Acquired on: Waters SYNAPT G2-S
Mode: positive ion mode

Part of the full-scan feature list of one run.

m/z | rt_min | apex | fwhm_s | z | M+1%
527.078 | 5.28 | 1.1e3 | 4 | - | -
308.147 | 5.30 | 1.0e3 | 8 | - | -
211.169 | 5.31 | 5.8e3 | 4 | - | -
175.149 | 5.31 | 4.5e3 | 5 | - | -
193.159 | 5.31 | 4.2e3 | 5 | - | -
121.102 | 5.31 | 3.5e3 | 5 | - | -
267.136 | 5.31 | 2.7e3 | 4 | - | -
133.102 | 5.31 | 9.1e2 | 7 | - | -
443.195 | 5.33 | 2.1e3 | 5 | - | -
123.117 | 5.33 | 1.4e3 | 5 | - | -
225.110 | 5.35 | 4.6e3 | 5 | - | -
241.075 | 5.35 | 2.9e3 | 5 | - | -
247.133 | 5.35 | 1.8e3 | 6 | - | -
301.107 | 5.35 | 1.3e3 | 8 | - | -
275.092 | 5.36 | 7.6e2 | 5 | - | -
266.139 | 5.36 | 6.9e2 | 7 | - | -
253.143 | 5.36 | 6.0e2 | 11 | - | -
301.071 | 5.38 | 1.8e3 | 5 | - | -
237.148 | 5.38 | 7.1e2 | 9 | - | -
291.120 | 5.41 | 5.5e3 | 5 | - | -
223.131 | 5.41 | 8.9e2 | 7 | - | -
288.091 | 5.41 | 8.0e2 | 5 | - | -
447.093 | 5.41 | 6.6e2 | 22 | - | -
181.122 | 5.43 | 9.1e2 | 5 | - | -
489.102 | 5.44 | 7.0e3 | 4 | - | -
294.169 | 5.44 | 9.1e2 | 5 | - | -
236.168 | 5.44 | 5.1e2 | 11 | - | -
669.888 | 5.48 | 4.2e3 | 5 | - | -
727.361 | 5.48 | 1.6e3 | 5 | - | -
372.167 | 5.48 | 1.5e3 | 5 | - | -
198.113 | 5.48 | 1.2e3 | 6 | - | -
266.137 | 5.50 | 2.3e3 | 3 | - | -
279.157 | 5.50 | 1.2e3 | 7 | - | -
1007.426 | 5.51 | 3.6e3 | 4 | - | -
177.164 | 5.55 | 3.3e3 | 6 | - | -
235.133 | 5.55 | 2.0e3 | 12 | - | -
193.121 | 5.55 | 9.1e2 | 6 | - | -
135.117 | 5.55 | 6.1e2 | 8 | - | -
265.141 | 5.56 | 4.7e3 | 3 | - | -
254.176 | 5.58 | 1.6e3 | 5 | - | -
210.185 | 5.60 | 3.2e3 | 3 | - | -
250.178 | 5.60 | 1.8e3 | 3 | - | -
411.198 | 5.60 | 1.6e3 | 8 | - | -
301.071 | 5.62 | 3.4e3 | 4 | - | -
253.143 | 5.62 | 1.1e3 | 7 | - | -
293.136 | 5.62 | 5.8e2 | 7 | - | -
367.011 | 5.62 | 5.5e2 | 8 | - | -
287.055 | 5.63 | 8.7e2 | 16 | - | -
181.086 | 5.65 | 4.5e3 | 6 | - | -
209.117 | 5.65 | 3.8e3 | 6 | - | -
135.080 | 5.65 | 1.7e3 | 6 | - | -
123.117 | 5.65 | 8.8e2 | 9 | - | -
236.167 | 5.65 | 7.9e2 | 15 | - | -
121.102 | 5.70 | 1.0e3 | 14 | - | -
266.136 | 5.71 | 5.7e3 | 5 | 1 | 19
226.144 | 5.71 | 1.6e3 | 7 | - | -
263.164 | 5.71 | 1.1e3 | 16 | - | -
321.168 | 5.71 | 8.6e2 | 9 | - | -
297.167 | 5.71 | 8.4e2 | 6 | - | -
279.157 | 5.73 | 4.8e3 | 4 | - | -
221.154 | 5.73 | 1.7e3 | 10 | - | -
151.112 | 5.73 | 1.2e3 | 17 | - | -
203.143 | 5.73 | 1.0e3 | 7 | - | -
191.143 | 5.73 | 9.7e2 | 7 | - | -
133.102 | 5.73 | 9.1e2 | 10 | - | -
175.149 | 5.73 | 6.5e2 | 6 | - | -
315.086 | 5.75 | 1.7e3 | 4 | - | -
109.101 | 5.75 | 1.3e3 | 9 | - | -
344.153 | 5.76 | 6.7e3 | 5 | 1 | 18
295.152 | 5.76 | 2.1e3 | 5 | - | -
219.138 | 5.76 | 9.1e2 | 11 | - | -
239.164 | 5.78 | 3.7e3 | 3 | - | -
351.017 | 5.78 | 3.3e3 | 5 | - | -
293.041 | 5.78 | 1.3e3 | 4 | - | -
984.277 | 5.83 | 6.6e3 | 6 | - | -
1042.071 | 5.83 | 5.7e3 | 6 | - | -
1059.628 | 5.85 | 7.4e3 | 7 | - | -
984.171 | 5.85 | 7.4e3 | 5 | - | -
1035.961 | 5.85 | 6.5e3 | 8 | - | -
1176.329 | 5.87 | 7.0e3 | 7 | - | -
1191.201 | 5.87 | 6.8e3 | 7 | - | -
1058.904 | 5.87 | 6.6e3 | 7 | - | -
891.635 | 5.87 | 6.4e3 | 6 | 3 | 163
1107.962 | 5.87 | 5.6e3 | 9 | - | -
1059.020 | 5.87 | 5.4e3 | 5 | - | -
891.157 | 5.88 | 7.3e3 | 5 | - | -
1098.368 | 5.88 | 6.5e3 | 8 | - | -
1099.426 | 5.88 | 6.1e3 | 8 | - | -
891.061 | 5.88 | 5.8e3 | 5 | - | -
1102.663 | 5.88 | 5.5e3 | 7 | - | -
1121.369 | 5.88 | 5.4e3 | 7 | - | -
1037.689 | 5.88 | 5.3e3 | 8 | - | -
1121.192 | 5.90 | 7.4e3 | 7 | - | -
1121.252 | 5.90 | 6.9e3 | 7 | - | -
1107.132 | 5.90 | 6.8e3 | 9 | 1 | 96
1176.204 | 5.90 | 6.2e3 | 7 | - | -
1121.309 | 5.90 | 5.5e3 | 6 | - | -
1176.515 | 5.92 | 7.4e3 | 6 | - | -
1191.078 | 5.92 | 6.3e3 | 6 | - | -
1192.454 | 5.92 | 6.1e3 | 5 | - | -
